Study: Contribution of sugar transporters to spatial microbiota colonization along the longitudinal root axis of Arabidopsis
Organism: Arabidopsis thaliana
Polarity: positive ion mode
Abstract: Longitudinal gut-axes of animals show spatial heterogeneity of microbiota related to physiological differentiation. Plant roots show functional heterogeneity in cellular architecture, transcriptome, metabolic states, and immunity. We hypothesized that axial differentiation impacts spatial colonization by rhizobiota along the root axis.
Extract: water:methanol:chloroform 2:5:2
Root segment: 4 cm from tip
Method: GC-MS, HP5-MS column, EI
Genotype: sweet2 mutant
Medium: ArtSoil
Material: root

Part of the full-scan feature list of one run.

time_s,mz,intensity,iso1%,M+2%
833,429.1,2.0e5,42,29
833,73.1,1.5e5,9,-
833,355.1,1.1e5,36,24
833,221.1,1.0e5,23,14
833,341.0,7.5e4,33,23
833,281.0,5.3e4,28,19
833,207.0,4.3e4,22,15
833,401.0,3.4e4,36,28
833,148.1,2.2e4,-,-
838,204.1,2.9e4,25,12
841,73.1,7.5e4,10,-
841,273.1,1.3e5,21,10
841,347.1,3.0e4,30,18
841,375.1,3.0e4,33,18
841,363.1,2.8e4,31,16
845,258.2,6.9e4,20,6
845,285.2,3.1e4,26,8
845,117.0,2.6e4,13,8
846,217.1,2.0e4,-,-
857,73.1,1.7e5,10,-
857,173.0,1.2e5,14,6
857,157.0,8.8e4,14,6
857,316.1,8.2e4,24,11
857,129.0,3.2e4,-,-
857,290.1,3.2e4,27,12
857,133.0,2.2e4,-,-
857,245.1,5.6e4,-,-
863,221.1,2.0e4,24,12
867,228.1,5.8e4,20,6
867,129.0,2.8e4,-,-
867,213.1,2.6e4,21,-
869,110.0,2.7e4,5,-
869,191.1,2.4e4,16,10
869,204.1,2.4e4,-,-
869,361.2,2.8e4,34,17
870,173.0,2.2e4,18,10
872,217.1,6.6e4,-,-
872,307.1,4.7e4,29,15
872,103.1,4.6e4,11,7
875,205.1,4.6e4,21,-
